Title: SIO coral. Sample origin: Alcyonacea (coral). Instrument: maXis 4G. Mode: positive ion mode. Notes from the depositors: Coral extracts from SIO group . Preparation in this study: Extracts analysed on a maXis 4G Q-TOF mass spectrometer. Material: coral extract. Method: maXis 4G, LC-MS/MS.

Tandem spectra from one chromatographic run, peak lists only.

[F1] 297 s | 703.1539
mz <- c(293.1715, 312.1185, 344.1304, 417.2300, 418.2255, 425.1853, 524.3099, 564.1465, 608.3226, 665.1942, 667.1797, 701.1585, 701.3036, 703.1574)
int <- c(339, 928, 410, 669, 455, 375, 990, 392, 580, 518, 384, 999, 366, 446)

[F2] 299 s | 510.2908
mz <- c(99.0658, 113.0936, 182.1567, 184.0739, 196.1658, 237.2212, 263.1668, 265.1308, 311.2619, 312.2650, 329.2669, 330.2731, 484.3427, 510.2956)
int <- c(297, 355, 256, 371, 231, 702, 297, 388, 281, 272, 999, 793, 231, 578)

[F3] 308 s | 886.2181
mz <- c(389.1145, 424.0923, 426.0907, 718.1595, 790.2205, 791.2268, 792.2211, 793.2189, 850.2420, 851.2471, 852.2380, 866.2338, 868.2415, 886.2184)
int <- c(113, 142, 128, 81, 999, 404, 361, 169, 253, 110, 108, 115, 96, 672)

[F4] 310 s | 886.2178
mz <- c(214.0537, 389.1146, 424.0951, 426.0886, 746.2310, 790.2219, 791.2277, 792.2214, 793.2208, 826.1968, 850.2408, 851.2450, 852.2461, 886.2192)
int <- c(125, 87, 201, 66, 109, 999, 356, 409, 108, 75, 337, 105, 173, 869)

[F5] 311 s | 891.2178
mz <- c(424.0941, 426.0926, 748.2332, 790.2191, 791.2218, 792.2208, 793.2207, 794.2140, 828.1994, 851.2443, 852.2419, 853.2402, 888.2180, 889.2222)
int <- c(94, 175, 93, 612, 619, 999, 430, 255, 117, 139, 320, 125, 217, 119)

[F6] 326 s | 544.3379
mz <- c(99.0451, 128.1083, 156.0999, 164.1066, 165.1109, 182.1921, 224.1637, 225.1669, 262.1436, 290.1370, 291.1395, 292.1453, 417.2382, 544.3378)
int <- c(184, 67, 55, 818, 108, 53, 200, 55, 64, 999, 225, 68, 60, 204)

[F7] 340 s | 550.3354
mz <- c(108.0887, 154.0850, 212.0824, 264.1551, 265.1556, 359.2292, 377.2429, 378.2375, 424.2086, 450.2224, 491.3089, 527.0230, 548.3297, 550.3322)
int <- c(43, 60, 50, 370, 165, 53, 67, 44, 46, 61, 104, 43, 999, 129)

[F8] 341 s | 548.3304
mz <- c(99.0461, 154.0769, 218.1489, 246.1390, 264.1556, 265.1563, 359.2295, 360.2334, 377.2393, 378.2461, 434.2254, 491.3087, 546.3430, 548.3295)
int <- c(26, 46, 33, 31, 477, 96, 95, 62, 72, 28, 44, 91, 36, 999)

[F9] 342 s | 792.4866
mz <- c(134.0983, 317.1501, 403.2548, 404.2573, 410.0069, 502.3514, 504.3678, 546.3336, 547.3355, 549.2936, 564.3373, 635.3853, 679.4047, 792.4871)
int <- c(79, 60, 95, 60, 53, 70, 56, 289, 151, 63, 123, 57, 77, 999)

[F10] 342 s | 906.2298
mz <- c(426.0970, 548.3279, 804.2386, 805.2383, 806.2352, 807.2319, 808.2392, 864.2523, 865.2717, 866.2541, 867.2533, 902.2335, 903.2319, 904.2297)
int <- c(129, 161, 298, 207, 763, 346, 308, 143, 133, 230, 145, 999, 595, 466)

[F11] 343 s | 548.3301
mz <- c(154.0833, 196.1664, 212.0874, 264.1559, 265.1593, 359.2292, 377.2406, 378.2439, 434.2324, 450.2183, 451.2229, 491.3085, 492.3088, 548.3298)
int <- c(28, 23, 21, 358, 41, 75, 60, 18, 19, 29, 20, 36, 29, 999)

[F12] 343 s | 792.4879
mz <- c(385.2415, 403.2535, 404.2609, 502.3426, 503.3371, 546.3303, 547.3354, 548.3420, 564.3461, 565.3493, 635.3825, 679.4198, 680.4061, 792.4863)
int <- c(39, 136, 69, 88, 64, 255, 92, 41, 147, 57, 61, 43, 51, 999)

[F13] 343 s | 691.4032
mz <- c(174.1378, 260.1260, 277.1168, 329.1094, 336.1857, 396.2135, 532.3030, 544.3345, 548.3441, 550.3680, 594.3486, 595.3530, 596.3528, 691.4034)
int <- c(39, 36, 53, 37, 70, 73, 39, 38, 137, 40, 165, 44, 36, 999)

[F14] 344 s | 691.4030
mz <- c(164.1056, 239.1366, 334.1720, 336.1913, 356.1683, 396.2128, 409.2394, 463.2557, 473.2237, 480.2747, 548.3432, 594.3503, 596.3619, 691.4031)
int <- c(30, 32, 29, 34, 30, 118, 38, 71, 46, 38, 75, 143, 34, 999)

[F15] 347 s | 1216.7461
mz <- c(669.4244, 691.2698, 691.4022, 692.4070, 693.4085, 694.4107)
int <- c(21, 20, 999, 443, 132, 29)

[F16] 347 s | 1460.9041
mz <- c(669.4326, 670.4173, 691.4068, 692.4103, 693.4152, 707.3743, 743.3838, 792.3402, 792.4869, 793.4066, 793.4899, 794.5003, 795.4923)
int <- c(71, 79, 400, 198, 83, 65, 81, 49, 999, 103, 635, 253, 117)

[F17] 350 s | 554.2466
mz <- c(407.1086, 437.1525, 451.1759, 452.2191, 453.2266, 465.1935, 466.1887, 466.2405, 480.2196, 481.2570, 525.2533, 526.2537, 551.2620, 554.2527)
int <- c(135, 169, 189, 169, 223, 300, 223, 149, 145, 371, 489, 290, 226, 999)

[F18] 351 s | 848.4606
mz <- c(232.9891, 305.1577, 336.1944, 378.2100, 470.1741, 548.3257, 579.2558, 583.1629, 597.2711, 694.3276, 694.4091, 695.3260, 696.3204, 848.4601)
int <- c(54, 62, 45, 57, 62, 62, 214, 59, 121, 378, 64, 338, 108, 999)

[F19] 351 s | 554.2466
mz <- c(421.2039, 452.2185, 453.2240, 454.2326, 465.1935, 479.2120, 495.2162, 509.2528, 524.2075, 525.1965, 525.2493, 526.2499, 552.2674, 554.2479)
int <- c(139, 103, 434, 78, 271, 177, 87, 160, 114, 124, 352, 108, 97, 999)

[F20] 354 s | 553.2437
mz <- c(421.1966, 451.1749, 452.2151, 453.2228, 454.2281, 465.1944, 466.2329, 481.2585, 509.2565, 524.2081, 525.2470, 526.2518, 535.2269, 553.2446)
int <- c(30, 68, 75, 131, 44, 148, 48, 31, 73, 57, 130, 91, 42, 999)

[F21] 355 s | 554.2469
mz <- c(105.0706, 168.9165, 422.2081, 438.2259, 452.2144, 453.2264, 465.1920, 465.2540, 481.2540, 525.2034, 525.2474, 526.2442, 551.2515, 554.2457)
int <- c(121, 161, 171, 168, 150, 492, 503, 125, 175, 189, 211, 211, 132, 999)

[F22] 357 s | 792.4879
mz <- c(315.1742, 403.2605, 404.2594, 502.3290, 544.3086, 545.3125, 546.3284, 547.3381, 564.3389, 565.3340, 679.4033, 680.4156, 790.4677, 792.4867)
int <- c(75, 98, 145, 81, 94, 112, 584, 138, 122, 85, 145, 81, 264, 999)

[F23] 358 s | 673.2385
mz <- c(409.2173, 410.2184, 471.2310, 539.2264, 609.2402, 610.2378, 611.2404, 612.2407, 628.2445, 629.2460, 670.4123, 671.2372, 671.4230, 673.2416)
int <- c(999, 112, 135, 105, 492, 357, 748, 159, 115, 135, 139, 451, 126, 467)

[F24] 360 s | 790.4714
mz <- c(140.0675, 355.2358, 361.2910, 401.2349, 403.2572, 544.3185, 545.3179, 546.3309, 564.3359, 617.3820, 659.3864, 677.3918, 679.4127, 790.4711)
int <- c(96, 72, 81, 89, 122, 218, 142, 111, 207, 68, 78, 146, 142, 999)

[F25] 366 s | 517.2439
mz <- c(177.0079, 222.0244, 226.1053, 308.0955, 309.1021, 310.0993, 336.0968, 389.2320, 405.1290, 431.1707, 480.4696, 489.2390, 515.3105, 517.2419)
int <- c(47, 30, 36, 45, 42, 29, 53, 32, 29, 117, 29, 28, 52, 999)

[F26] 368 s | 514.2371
mz <- c(166.0534, 212.0825, 267.1132, 276.1169, 308.1037, 336.0958, 342.0683, 386.2317, 389.2339, 404.1685, 431.1697, 437.1564, 489.2464, 514.2369)
int <- c(159, 172, 276, 177, 289, 461, 159, 237, 164, 237, 999, 215, 439, 982)

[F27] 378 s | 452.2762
mz <- c(121.1016, 139.1130, 144.0853, 153.1239, 173.1308, 191.1785, 192.1291, 209.1875, 210.1925, 227.1980, 228.1967, 364.2833, 417.3713, 452.2753)
int <- c(96, 74, 61, 82, 79, 156, 57, 176, 58, 58, 129, 69, 93, 999)

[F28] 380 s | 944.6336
mz <- c(364.1467, 388.2436, 389.2509, 438.2249, 452.2804, 453.2721, 515.2341, 515.3445, 516.3459, 517.1574, 517.2468, 517.3423, 518.2503, 763.7585)
int <- c(47, 217, 133, 72, 52, 34, 45, 999, 462, 43, 148, 74, 54, 50)

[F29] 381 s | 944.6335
mz <- c(210.1178, 284.1564, 388.2416, 389.2458, 390.2476, 453.2590, 515.2352, 515.3444, 516.3489, 517.2451, 518.2475, 518.3684, 773.4092)
int <- c(72, 70, 181, 163, 54, 66, 87, 999, 369, 68, 68, 51, 76)

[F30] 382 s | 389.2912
mz <- c(119.0352, 136.0607, 137.0455, 138.0484, 155.0454, 167.0336, 301.1667, 387.2692, 389.2888)
int <- c(92, 484, 999, 57, 72, 74, 50, 97, 618)

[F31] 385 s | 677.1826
mz <- c(166.0321, 180.0471, 184.0413, 195.0577, 196.0634, 198.0576, 215.0845, 217.0767, 223.0526, 345.0673, 362.1006, 455.1303, 675.1848, 677.1833)
int <- c(88, 123, 587, 999, 119, 609, 104, 79, 229, 83, 77, 119, 624, 610)

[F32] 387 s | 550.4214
mz <- c(123.0793, 132.1025, 154.1223, 155.1272, 172.1326, 208.1737, 239.2112, 240.2123, 267.2022, 371.6718, 419.3250, 421.3426, 440.2350, 550.4200)
int <- c(118, 130, 456, 188, 91, 95, 477, 114, 122, 87, 140, 83, 95, 999)

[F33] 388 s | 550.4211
mz <- c(123.0798, 132.0788, 132.1027, 154.1219, 208.1698, 210.1369, 236.1603, 239.2108, 240.2146, 267.2057, 285.2133, 419.3260, 439.7228, 550.4216)
int <- c(48, 42, 61, 811, 63, 57, 97, 496, 75, 100, 104, 40, 44, 999)

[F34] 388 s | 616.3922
mz <- c(179.0814, 210.1006, 211.1509, 232.1284, 262.1139, 262.1389, 263.1492, 333.1209, 376.2080, 377.2067, 378.2013, 489.2917, 490.2930, 616.3917)
int <- c(70, 74, 60, 68, 54, 362, 50, 72, 519, 175, 54, 88, 92, 999)

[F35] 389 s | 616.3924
mz <- c(210.1510, 222.1496, 245.1495, 262.0987, 262.1408, 263.1422, 376.2076, 376.2890, 377.1684, 377.2105, 378.2150, 489.2935, 502.3258, 616.3919)
int <- c(78, 59, 57, 62, 562, 122, 886, 54, 47, 208, 95, 180, 94, 999)

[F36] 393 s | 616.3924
mz <- c(197.0779, 210.1493, 232.1310, 252.1200, 262.1402, 263.1426, 263.1677, 376.2079, 377.2118, 378.2155, 489.2917, 490.2965, 616.3915)
int <- c(21, 56, 22, 41, 285, 73, 40, 999, 239, 33, 121, 31, 698)

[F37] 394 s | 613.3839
mz <- c(210.1501, 232.1329, 262.1406, 263.1710, 376.2083, 377.2115, 466.7346, 489.2925, 490.3009, 502.3194, 569.2697, 595.1789, 611.3196, 613.3772)
int <- c(264, 54, 569, 55, 999, 174, 63, 569, 136, 70, 61, 52, 82, 106)

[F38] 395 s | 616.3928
mz <- c(120.0457, 182.1532, 194.1529, 210.1479, 232.1350, 250.1359, 262.1411, 263.1459, 376.2081, 377.2132, 489.2940, 490.2907, 502.3246, 616.3913)
int <- c(33, 30, 28, 36, 52, 38, 441, 143, 933, 264, 190, 66, 37, 999)

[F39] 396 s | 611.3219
mz <- c(210.1473, 211.1553, 262.1387, 435.2164, 509.2534, 510.2498, 524.2834, 537.2518, 541.2824, 551.2866, 569.2762, 570.2764, 571.2798, 611.3209)
int <- c(303, 134, 178, 130, 283, 99, 97, 105, 134, 99, 828, 485, 160, 999)

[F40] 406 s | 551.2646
mz <- c(154.1219, 352.2827, 371.7606, 372.2549, 372.7611, 373.2499, 390.2322, 461.2342, 461.2732, 463.2169, 522.2280, 523.2695, 533.2505, 551.2631)
int <- c(112, 48, 75, 84, 60, 59, 64, 121, 70, 53, 72, 123, 160, 999)

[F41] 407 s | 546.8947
mz <- c(98.0590, 116.0701, 219.2101, 239.2085, 346.2390, 352.2813, 364.2502, 371.2568, 371.7575, 372.2583, 390.2301, 391.2335, 408.2418, 409.2425)
int <- c(66, 235, 64, 77, 104, 127, 247, 999, 459, 162, 872, 252, 380, 131)

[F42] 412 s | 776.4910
mz <- c(207.0663, 281.1369, 309.1356, 353.2807, 365.1508, 365.1920, 366.1961, 374.2649, 375.2662, 425.2132, 426.2169, 427.2180)
int <- c(35, 27, 23, 26, 22, 72, 24, 270, 56, 999, 202, 75)

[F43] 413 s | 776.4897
mz <- c(258.1128, 281.1348, 352.2840, 365.1919, 366.2015, 369.1531, 374.2646, 375.2608, 376.2685, 425.0824, 425.2125, 425.2726, 426.2150)
int <- c(22, 42, 22, 167, 33, 21, 340, 54, 21, 25, 999, 35, 243)

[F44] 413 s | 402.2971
mz <- c(111.0081, 129.0190, 130.0190, 139.0011, 157.0124, 158.0167, 185.0806, 203.0916, 213.0736, 217.0325, 259.1540, 273.0980, 361.2234, 402.2971)
int <- c(225, 697, 209, 664, 652, 165, 999, 87, 286, 254, 368, 171, 124, 376)

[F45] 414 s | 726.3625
mz <- c(374.2645, 375.2692, 376.2677, 377.2693, 491.2447, 506.2623, 546.2596, 547.2633, 548.2672, 573.2516, 579.2944, 580.2987, 605.2747, 726.3627)
int <- c(999, 225, 61, 30, 46, 29, 52, 103, 27, 32, 147, 112, 27, 210)

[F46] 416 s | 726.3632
mz <- c(374.2661, 375.2684, 376.2705, 474.2404, 546.2596, 547.2694, 548.2651, 573.2454, 574.2512, 579.2979, 580.2961, 605.2736, 639.3235, 726.3652)
int <- c(999, 263, 65, 59, 61, 133, 58, 44, 42, 261, 122, 40, 41, 246)

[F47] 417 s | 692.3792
mz <- c(474.2419, 492.2505, 501.2706, 519.2817, 546.2565, 547.2742, 548.2750, 562.2548, 573.2510, 579.2953, 580.2985, 605.2714, 605.3275, 692.3808)
int <- c(135, 71, 66, 87, 117, 169, 88, 71, 123, 522, 171, 96, 175, 999)

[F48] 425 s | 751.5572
mz <- c(107.0858, 135.0813, 166.1208, 177.1642, 184.1334, 195.1729, 294.2123, 374.2648, 378.2977, 379.3021, 400.2815, 401.2836, 403.2960, 416.2427)
int <- c(43, 42, 234, 84, 365, 37, 34, 57, 854, 119, 999, 353, 35, 40)

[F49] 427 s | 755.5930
mz <- c(166.1215, 167.1241, 177.1616, 184.1321, 185.1357, 195.1729, 378.2993, 379.3027, 380.3041, 400.2781)
int <- c(253, 21, 21, 361, 40, 36, 999, 213, 27, 29)

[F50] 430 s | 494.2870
mz <- c(156.1086, 183.0902, 285.1748, 303.1856, 321.1901, 335.2943, 371.2558, 372.2463, 378.2944, 434.2683, 453.2528, 454.2478, 455.2477, 494.2875)
int <- c(49, 123, 64, 62, 77, 47, 74, 153, 50, 105, 49, 75, 90, 999)

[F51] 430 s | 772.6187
mz <- c(164.1052, 166.1219, 177.1595, 184.1318, 185.1395, 195.1727, 376.2833, 377.2863, 378.2984, 379.3013, 380.3057, 398.2663, 400.2809, 401.2822)
int <- c(34, 172, 39, 239, 33, 36, 122, 48, 999, 235, 47, 132, 835, 67)

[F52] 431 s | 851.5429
mz <- c(378.2943, 398.2648, 400.2811, 400.7045, 401.2844, 402.2934, 403.1079, 438.2715, 474.2487)
int <- c(59, 106, 999, 22, 258, 59, 21, 58, 38)

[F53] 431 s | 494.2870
mz <- c(183.0883, 185.1330, 222.0940, 285.1734, 303.1833, 365.2342, 370.2803, 373.2549, 413.2936, 416.2837, 435.2690, 454.2442, 456.2640, 494.2874)
int <- c(106, 57, 84, 68, 162, 58, 71, 120, 58, 69, 121, 95, 68, 999)

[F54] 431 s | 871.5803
mz <- c(370.2466, 398.2628, 400.2808, 401.2202, 401.2861, 402.2881, 416.2426, 417.2805, 434.2626, 435.2731, 454.2561, 490.2251, 494.2854, 495.2857)
int <- c(27, 32, 999, 33, 275, 61, 42, 21, 99, 25, 22, 38, 279, 73)

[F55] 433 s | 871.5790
mz <- c(370.2408, 372.2484, 378.2957, 398.2690, 400.2816, 401.2881, 402.2831, 416.2428, 434.2629, 478.5866, 491.2326, 494.2880, 495.2916, 498.2956)
int <- c(69, 82, 99, 61, 999, 304, 114, 66, 101, 62, 64, 320, 227, 91)

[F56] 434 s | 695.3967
mz <- c(117.0691, 209.1086, 265.1317, 279.1555, 280.1548, 400.2809, 439.2304, 440.2368, 443.2481, 497.3168, 513.3292, 521.3040, 692.3799, 695.3975)
int <- c(34, 36, 49, 119, 46, 72, 449, 65, 36, 33, 34, 49, 48, 999)

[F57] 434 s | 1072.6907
mz <- c(378.2992, 379.3015, 400.2805, 401.2852, 402.2898, 695.3971, 696.4009, 697.4053, 1072.6915)
int <- c(74, 35, 999, 298, 30, 578, 299, 79, 105)

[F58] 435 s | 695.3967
mz <- c(265.1399, 279.1559, 280.1641, 395.2381, 396.2466, 400.2856, 439.2290, 440.1171, 440.2325, 441.2369, 521.3067, 522.3156, 579.3499, 695.3970)
int <- c(83, 145, 23, 22, 15, 19, 363, 15, 112, 18, 57, 24, 17, 999)

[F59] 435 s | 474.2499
mz <- c(197.1381, 225.0885, 341.1721, 378.2962, 400.2773, 402.2968, 403.3071, 436.7645, 438.2720, 439.2751, 439.3988, 440.2691, 441.2761, 474.2497)
int <- c(32, 38, 32, 43, 64, 87, 55, 42, 999, 221, 29, 205, 49, 341)

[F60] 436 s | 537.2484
mz <- c(407.1844, 409.2398, 410.2340, 421.2029, 435.1807, 436.2261, 437.2354, 438.2334, 449.1930, 482.2650, 509.2558, 510.2574, 511.2562, 537.2480)
int <- c(91, 58, 51, 93, 51, 75, 84, 48, 83, 49, 235, 83, 52, 999)

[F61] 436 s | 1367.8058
mz <- c(400.2778, 551.2646, 641.1688, 695.2814, 695.3962, 695.5183, 695.7225, 696.4012, 696.5374, 697.4013, 698.4073, 1367.7947)
int <- c(35, 33, 26, 27, 999, 60, 23, 426, 38, 112, 24, 82)

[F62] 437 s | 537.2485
mz <- c(407.1832, 408.2265, 409.2322, 421.2001, 422.2023, 436.2346, 437.2354, 449.1974, 463.2144, 480.2161, 481.2619, 509.2547, 510.2581, 537.2472)
int <- c(82, 56, 65, 58, 45, 43, 70, 127, 43, 49, 90, 320, 120, 999)

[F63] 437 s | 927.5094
mz <- c(402.3026, 416.3006, 438.2723, 439.2780, 440.2723, 474.2527, 475.2562, 476.2449, 477.2484, 478.2411, 533.2579, 551.2642, 552.2673, 553.2750)
int <- c(64, 53, 503, 101, 108, 215, 109, 170, 66, 50, 60, 999, 317, 70)

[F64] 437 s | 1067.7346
mz <- c(166.1205, 184.1358, 273.1254, 330.0672, 378.3000, 379.3055, 398.2605, 400.2801, 400.3539, 539.2953, 551.2602, 674.4080, 695.3937, 696.4003)
int <- c(117, 115, 77, 85, 230, 173, 79, 999, 81, 90, 92, 94, 756, 124)

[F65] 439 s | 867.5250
mz <- c(166.1206, 378.3051, 400.2813, 401.2795, 402.2807, 416.2601, 452.2545, 486.2268, 488.2243, 490.2260, 494.2130, 500.2701, 584.3132, 854.3832)
int <- c(105, 173, 999, 217, 79, 99, 112, 99, 94, 86, 66, 64, 72, 64)

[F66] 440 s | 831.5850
mz <- c(217.1087, 378.3069, 379.3061, 398.2827, 400.2804, 401.2829, 402.2901, 417.2876, 420.2350, 422.2452, 452.2598, 454.2894, 455.2917, 696.4104)
int <- c(47, 55, 82, 53, 999, 383, 59, 46, 59, 45, 51, 354, 102, 47)

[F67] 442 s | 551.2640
mz <- c(250.1445, 449.2348, 450.2361, 461.2317, 462.2404, 463.2097, 477.2217, 493.2541, 495.2700, 523.2649, 533.2550, 534.2551, 549.2482, 551.2636)
int <- c(63, 84, 86, 91, 72, 87, 87, 90, 68, 70, 186, 145, 436, 999)

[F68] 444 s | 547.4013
mz <- c(293.1769, 294.1812, 311.1882, 312.1909, 313.1945, 329.1975, 330.2008, 460.2330, 461.2286, 476.2206, 493.2601, 522.2284, 533.2538, 547.3989)
int <- c(235, 46, 625, 97, 44, 999, 132, 44, 48, 59, 44, 52, 89, 192)

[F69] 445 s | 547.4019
mz <- c(293.1772, 294.1842, 311.1870, 312.1902, 313.1944, 329.1980, 330.2000, 433.2426, 460.2189, 476.2202, 504.2147, 521.2104, 533.2554, 547.4037)
int <- c(215, 100, 741, 205, 45, 999, 204, 41, 52, 89, 42, 54, 200, 181)

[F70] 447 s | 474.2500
mz <- c(47.9700, 155.1447, 173.1299, 179.0866, 254.0941, 329.1970, 402.3024, 413.3909, 417.2847, 438.2742, 439.2759, 440.2734, 441.2721, 474.2499)
int <- c(70, 72, 147, 72, 70, 83, 179, 105, 72, 999, 276, 342, 107, 443)

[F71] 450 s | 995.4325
mz <- c(436.2559, 437.2646, 438.2527, 472.2333, 473.2365, 474.2336, 475.2369, 476.2316, 508.2107, 509.2127, 510.2100, 511.2130, 512.2052, 513.2094)
int <- c(438, 164, 167, 999, 229, 515, 106, 87, 908, 269, 536, 228, 230, 100)

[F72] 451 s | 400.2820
mz <- c(166.0809, 206.1092, 208.0705, 208.1308, 237.2200, 289.1754, 293.1784, 302.1959, 311.1893, 312.1880, 329.2004, 373.1359, 398.2673, 400.2817)
int <- c(12, 13, 17, 17, 21, 29, 12, 16, 21, 18, 37, 18, 27, 999)

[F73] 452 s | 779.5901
mz <- c(109.1056, 135.1174, 380.3143, 381.3121, 382.3307, 390.1748, 400.2823, 401.2823, 402.2967, 402.3730, 403.3002, 404.2969, 777.4827)
int <- c(26, 20, 153, 47, 30, 21, 331, 42, 999, 40, 248, 38, 32)

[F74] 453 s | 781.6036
mz <- c(168.1357, 208.9936, 343.1754, 381.3152, 400.2816, 402.2967, 402.3970, 403.2567, 403.3013, 471.2137, 474.2349, 505.3163, 613.3951, 779.5122)
int <- c(75, 69, 79, 95, 215, 999, 92, 64, 509, 94, 52, 65, 69, 60)

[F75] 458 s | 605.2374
mz <- c(311.1844, 473.1988, 475.2114, 476.2179, 499.2105, 500.2209, 502.2320, 503.2367, 515.2435, 534.2245, 547.2337, 548.2455, 591.2620, 605.2375)
int <- c(205, 222, 370, 202, 212, 322, 325, 222, 229, 243, 999, 465, 257, 472)

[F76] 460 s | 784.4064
mz <- c(441.2880, 493.2538, 579.2970, 580.3006, 588.3133, 589.3173, 605.2663, 606.2813, 621.3425, 622.3439, 647.3226, 781.5221, 782.5159, 784.4044)
int <- c(114, 125, 391, 241, 138, 168, 223, 146, 466, 262, 198, 148, 161, 999)

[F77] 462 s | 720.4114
mz <- c(515.3072, 546.2594, 547.2636, 548.2781, 565.2800, 566.2814, 573.2467, 605.3357, 606.3331, 607.3267, 608.3347, 633.2960, 678.3660, 720.4119)
int <- c(88, 122, 390, 131, 370, 248, 120, 124, 90, 232, 232, 99, 129, 999)

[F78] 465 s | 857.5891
mz <- c(317.1636, 337.1987, 404.2408, 404.3123, 405.3158, 439.2331, 440.2891, 441.2913, 442.2873, 443.2919, 464.6906, 680.2831, 802.8868, 855.4694)
int <- c(82, 94, 65, 999, 362, 90, 819, 317, 260, 102, 80, 74, 80, 315)

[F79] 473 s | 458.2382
mz <- c(383.2122, 384.2891, 385.2703, 387.2694, 400.2685, 401.2868, 420.2613, 421.2640, 422.2589, 423.2585, 424.2385, 455.2778, 456.2455, 458.2314)
int <- c(58, 91, 66, 40, 52, 67, 999, 227, 290, 100, 55, 61, 129, 130)

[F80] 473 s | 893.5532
mz <- c(384.2864, 402.2934, 404.3020, 420.2628, 421.2671, 422.2610, 423.2666, 438.2764, 443.2900, 456.2411, 457.2426, 458.2372, 459.2386, 460.2299)
int <- c(175, 106, 96, 999, 425, 417, 100, 114, 94, 578, 409, 511, 149, 112)

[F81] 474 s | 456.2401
mz <- c(120.1037, 348.2872, 382.2108, 384.2801, 385.2906, 418.2921, 420.2625, 421.2663, 422.2599, 423.2622, 438.2560, 456.2383)
int <- c(30, 21, 23, 76, 44, 50, 999, 300, 268, 55, 26, 159)

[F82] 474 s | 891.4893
mz <- c(384.2883, 385.2956, 420.1852, 420.2626, 421.2664, 422.2601, 423.2632, 456.1605, 456.2401, 456.3073, 457.2411, 458.2355, 459.2415, 460.2359)
int <- c(112, 41, 40, 999, 283, 334, 82, 33, 575, 46, 197, 347, 136, 93)

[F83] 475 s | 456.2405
mz <- c(191.1422, 372.2693, 384.2832, 385.2942, 398.2607, 420.2635, 421.2644, 422.2617, 423.1263, 423.2641, 436.2710, 456.2390)
int <- c(26, 24, 94, 44, 22, 999, 305, 185, 24, 75, 27, 163)

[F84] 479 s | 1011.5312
mz <- c(398.2809, 399.2831, 400.2784, 401.2799, 444.3071, 480.2847, 481.2883, 482.2815, 483.2846, 516.2607, 517.2640, 518.2586, 519.2604, 520.2549)
int <- c(531, 123, 167, 55, 186, 709, 243, 210, 79, 999, 339, 594, 155, 98)

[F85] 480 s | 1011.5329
mz <- c(398.2815, 399.2841, 400.2798, 434.2597, 444.3066, 480.2851, 481.2881, 482.2826, 483.2858, 516.2621, 517.2643, 518.2595, 519.2612, 520.2567)
int <- c(385, 86, 141, 27, 68, 643, 193, 159, 63, 999, 185, 550, 89, 62)

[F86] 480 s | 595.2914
mz <- c(452.2208, 453.2263, 465.1951, 479.2042, 509.2501, 525.2478, 535.2335, 551.2648, 552.2314, 553.2436, 554.2479, 555.2491, 593.3115, 595.2896)
int <- c(57, 86, 72, 50, 85, 231, 52, 64, 53, 824, 235, 111, 108, 999)

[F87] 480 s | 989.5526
mz <- c(162.1122, 398.2802, 399.2848, 400.2778, 426.2768, 434.2587, 435.2614, 436.2568, 462.2534, 464.2513, 494.2795, 495.2837, 496.2776, 497.2791)
int <- c(238, 570, 143, 223, 233, 519, 189, 440, 321, 168, 999, 256, 640, 175)

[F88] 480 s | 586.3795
mz <- c(133.0846, 177.1120, 199.0809, 223.1451, 357.3311, 398.2451, 398.2814, 399.2895, 472.2228, 518.2523, 529.2203, 530.2238, 567.7947, 584.7156)
int <- c(794, 712, 493, 493, 575, 506, 794, 452, 493, 671, 999, 547, 520, 465)

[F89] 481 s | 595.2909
mz <- c(452.2176, 453.2263, 465.1915, 480.2145, 521.2487, 525.2496, 526.2519, 535.2341, 551.2607, 553.2430, 554.2475, 555.2548, 592.2657, 595.2903)
int <- c(38, 37, 47, 45, 33, 190, 63, 46, 40, 716, 242, 58, 56, 999)

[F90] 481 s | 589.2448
mz <- c(139.1139, 400.2789, 445.4144, 471.2177, 472.2233, 473.2345, 485.2299, 486.2393, 513.2205, 529.2294, 530.2299, 531.2335, 532.2222, 589.2418)
int <- c(67, 60, 72, 87, 65, 100, 90, 100, 87, 96, 145, 233, 100, 999)

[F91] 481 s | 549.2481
mz <- c(133.0831, 185.0925, 305.1647, 432.2378, 462.2326, 464.2278, 476.2119, 479.2398, 520.2029, 521.2536, 522.2518, 523.2606, 526.9866, 549.2499)
int <- c(85, 57, 56, 73, 56, 56, 53, 56, 78, 155, 81, 73, 57, 999)
